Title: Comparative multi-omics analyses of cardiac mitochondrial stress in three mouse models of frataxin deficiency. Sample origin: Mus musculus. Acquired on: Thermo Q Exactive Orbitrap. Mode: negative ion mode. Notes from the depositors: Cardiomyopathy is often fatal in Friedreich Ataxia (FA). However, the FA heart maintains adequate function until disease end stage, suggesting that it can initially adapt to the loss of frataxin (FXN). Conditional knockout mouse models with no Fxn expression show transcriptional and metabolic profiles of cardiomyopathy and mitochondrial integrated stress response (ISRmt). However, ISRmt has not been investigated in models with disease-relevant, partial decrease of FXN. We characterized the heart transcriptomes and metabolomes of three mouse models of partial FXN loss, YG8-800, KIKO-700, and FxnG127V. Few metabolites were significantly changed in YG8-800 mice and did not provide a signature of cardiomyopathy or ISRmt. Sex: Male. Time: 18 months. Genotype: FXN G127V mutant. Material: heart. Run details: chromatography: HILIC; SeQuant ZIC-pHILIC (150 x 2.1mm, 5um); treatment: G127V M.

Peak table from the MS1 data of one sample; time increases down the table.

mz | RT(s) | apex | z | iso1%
125.900 | 345 | 1.8e4 | - | -
138.039 | 345 | 1.3e4 | - | -
138.028 | 345 | 1.2e4 | - | -
194.049 | 347 | 2.7e4 | - | -
204.970 | 347 | 2.2e4 | - | -
338.998 | 347 | 1.8e4 | - | -
340.987 | 347 | 1.7e4 | - | -
234.033 | 347 | 1.6e4 | - | -
523.020 | 347 | 1.3e4 | - | -
131.054 | 347 | 1.2e4 | - | -
112.012 | 347 | 1.1e4 | - | -
109.000 | 348 | 3.6e4 | - | -
146.028 | 348 | 2.2e4 | - | -
154.037 | 348 | 1.5e4 | - | -
186.113 | 348 | 1.4e4 | - | -
166.062 | 348 | 1.3e4 | - | -
194.988 | 348 | 1.3e4 | - | -
183.006 | 348 | 1.3e4 | - | -
151.021 | 348 | 1.2e4 | - | -
128.040 | 349 | 1.9e4 | - | -
205.025 | 349 | 1.4e4 | - | -
173.118 | 349 | 1.2e4 | - | -
183.041 | 351 | 1.5e4 | - | -
268.140 | 351 | 1.5e4 | - | -
199.097 | 351 | 1.4e4 | - | -
119.031 | 351 | 1.4e4 | - | -
148.023 | 351 | 1.0e4 | - | -
176.039 | 352 | 5.0e4 | - | -
119.039 | 352 | 1.6e4 | - | -
187.015 | 352 | 1.1e4 | - | -
195.077 | 352 | 1.0e4 | - | -
110.001 | 353 | 3.5e4 | - | -
149.946 | 353 | 2.6e4 | - | -
463.012 | 353 | 1.8e4 | - | -
177.048 | 353 | 1.8e4 | - | -
140.072 | 353 | 1.2e4 | - | -
157.014 | 353 | 1.2e4 | - | -
447.034 | 354 | 1.9e4 | - | -
115.023 | 354 | 1.5e4 | - | -
138.031 | 356 | 4.2e4 | - | -
112.987 | 356 | 2.3e4 | - | -
145.062 | 356 | 1.6e4 | - | -
203.046 | 356 | 1.0e4 | - | -
110.044 | 356 | 1.0e4 | - | -
175.025 | 357 | 1.5e4 | - | -
166.993 | 357 | 1.3e4 | - | -
100.985 | 357 | 1.1e4 | - | -
131.054 | 358 | 1.2e4 | - | -
130.060 | 358 | 1.2e4 | - | -
269.212 | 358 | 1.1e4 | - | -
158.118 | 360 | 2.1e4 | - | -
144.103 | 360 | 1.7e4 | - | -
191.010 | 360 | 1.7e4 | - | -
190.072 | 360 | 1.6e4 | - | -
135.056 | 360 | 1.4e4 | - | -
301.056 | 360 | 1.4e4 | - | -
168.836 | 361 | 1.4e4 | - | -
202.108 | 361 | 1.0e4 | - | -
148.061 | 362 | 8.7e4 | - | -
264.145 | 362 | 1.9e4 | - | -
172.134 | 362 | 1.7e4 | - | -
301.021 | 363 | 4.1e4 | - | -
385.074 | 363 | 3.0e4 | - | -
407.055 | 363 | 2.4e4 | - | -
483.055 | 363 | 2.4e4 | - | -
383.023 | 363 | 2.0e4 | - | -
303.018 | 363 | 1.8e4 | - | -
276.145 | 363 | 1.7e4 | - | -
417.322 | 363 | 1.3e4 | - | -
218.999 | 363 | 1.2e4 | - | -
389.291 | 363 | 1.2e4 | - | -
216.124 | 365 | 3.2e4 | - | -
244.059 | 365 | 2.2e4 | - | -
347.047 | 365 | 1.7e4 | - | -
118.030 | 365 | 1.4e4 | - | -
119.031 | 365 | 1.3e4 | - | -
407.068 | 366 | 4.3e4 | - | -
200.056 | 366 | 4.3e4 | - | -
289.068 | 366 | 3.2e4 | - | -
328.040 | 366 | 3.1e4 | - | -
401.051 | 366 | 2.8e4 | - | -
378.061 | 366 | 2.0e4 | - | -
487.131 | 366 | 2.0e4 | - | -
125.900 | 366 | 1.8e4 | - | -
199.134 | 366 | 1.3e4 | - | -
133.992 | 367 | 8.6e4 | - | -
308.062 | 367 | 3.7e4 | - | -
197.045 | 367 | 1.5e4 | - | -
219.014 | 367 | 1.1e4 | - | -
180.033 | 369 | 4.8e4 | - | -
228.051 | 369 | 2.2e4 | - | -
187.072 | 370 | 1.3e4 | - | -
145.025 | 370 | 1.3e4 | - | -
213.006 | 370 | 1.2e4 | - | -
344.073 | 370 | 1.2e4 | - | -
83.014 | 370 | 1.1e4 | - | -
142.996 | 370 | 1.0e4 | - | -
299.161 | 371 | 2.9e4 | - | -
195.087 | 371 | 2.9e4 | - | -
202.029 | 371 | 2.4e4 | - | -
127.034 | 371 | 1.2e4 | - | -
125.007 | 371 | 1.2e4 | - | -
110.044 | 371 | 1.1e4 | - | -
269.248 | 371 | 1.0e4 | - | -
263.117 | 372 | 3.8e4 | - | -
265.114 | 372 | 1.6e4 | - | -
109.009 | 372 | 1.5e4 | - | -
135.056 | 372 | 1.2e4 | - | -
293.176 | 372 | 1.0e4 | - | -
213.124 | 374 | 7.8e4 | - | -
146.908 | 374 | 7.5e4 | - | -
148.906 | 374 | 3.4e4 | - | -
141.022 | 374 | 1.6e4 | - | -
107.956 | 374 | 1.2e4 | - | -
149.988 | 375 | 6.7e4 | - | -
273.145 | 375 | 2.3e4 | - | -
138.039 | 375 | 1.8e4 | - | -
138.028 | 375 | 1.4e4 | - | -
109.000 | 376 | 3.7e4 | - | -
178.880 | 376 | 2.3e4 | - | -
212.002 | 377 | 1.1e5 | - | -
170.082 | 377 | 1.4e4 | - | -
173.035 | 377 | 1.1e4 | - | -
119.025 | 379 | 1.8e4 | - | -
187.015 | 379 | 1.2e4 | - | -
125.047 | 380 | 1.4e4 | - | -
145.062 | 380 | 1.3e4 | - | -
97.041 | 380 | 1.3e4 | - | -
198.113 | 380 | 1.3e4 | - | -
220.119 | 381 | 1.7e4 | - | -
173.005 | 381 | 1.5e4 | - | -
157.033 | 381 | 1.2e4 | - | -
274.993 | 383 | 3.1e4 | - | -
165.055 | 383 | 2.9e4 | - | -
203.046 | 383 | 1.1e4 | - | -
299.037 | 384 | 8.4e4 | - | -
293.052 | 384 | 6.6e4 | - | -
375.023 | 384 | 6.0e4 | - | -
293.020 | 384 | 5.2e4 | - | -
359.046 | 384 | 4.7e4 | - | -
171.008 | 384 | 4.4e4 | - | -
194.987 | 384 | 4.0e4 | - | -
136.028 | 384 | 3.8e4 | - | -
277.043 | 384 | 3.2e4 | - | -
397.005 | 384 | 2.4e4 | - | -
381.028 | 384 | 2.2e4 | - | -
375.054 | 384 | 2.0e4 | - | -
183.006 | 384 | 1.7e4 | - | -
350.979 | 384 | 1.5e4 | - | -
321.019 | 385 | 3.3e4 | - | -
135.037 | 385 | 2.0e4 | - | -
152.012 | 385 | 2.0e4 | - | -
157.013 | 385 | 1.6e4 | - | -
218.999 | 385 | 1.4e4 | - | -
208.000 | 385 | 1.3e4 | - | -
108.997 | 385 | 1.2e4 | - | -
149.989 | 386 | 6.1e4 | - | -
210.983 | 386 | 6.0e4 | - | -
109.008 | 386 | 3.7e4 | - | -
190.072 | 386 | 2.1e4 | - | -
128.040 | 386 | 2.1e4 | - | -
135.027 | 386 | 1.6e4 | - | -
197.057 | 386 | 1.6e4 | - | -
128.018 | 386 | 1.3e4 | - | -
112.048 | 388 | 1.5e4 | - | -
185.045 | 388 | 1.5e4 | - | -
132.900 | 388 | 1.3e4 | - | -
112.987 | 389 | 2.4e4 | - | -
185.154 | 389 | 1.4e4 | - | -
168.989 | 389 | 1.2e4 | - | -
183.066 | 389 | 1.1e4 | - | -
177.048 | 390 | 1.8e4 | - | -
141.023 | 390 | 1.8e4 | - | -
151.021 | 390 | 1.4e4 | - | -
166.062 | 390 | 1.2e4 | - | -
136.891 | 392 | 7.5e4 | - | -
98.967 | 392 | 6.9e4 | - | -
135.895 | 392 | 2.9e4 | - | -
125.900 | 392 | 1.9e4 | - | -
132.868 | 392 | 1.7e4 | - | -
140.072 | 392 | 1.4e4 | - | -
209.989 | 392 | 1.4e4 | - | -
162.982 | 392 | 1.3e4 | - | -
108.020 | 392 | 1.3e4 | - | -
109.000 | 393 | 3.7e4 | - | -
172.830 | 393 | 2.9e4 | - | -
167.021 | 393 | 1.6e4 | - | -
109.034 | 393 | 1.6e4 | - | -
226.083 | 393 | 1.5e4 | - | -
125.061 | 393 | 1.4e4 | - | -
154.034 | 393 | 1.1e4 | - | -
170.833 | 394 | 5.7e4 | - | -
365.031 | 394 | 5.3e4 | 1 | 19
463.012 | 394 | 2.6e4 | - | -
523.020 | 394 | 2.3e4 | - | -
283.082 | 394 | 1.8e4 | - | -
204.066 | 394 | 1.7e4 | - | -
271.046 | 394 | 1.5e4 | - | -
193.062 | 394 | 1.3e4 | - | -
181.009 | 396 | 4.7e4 | - | -
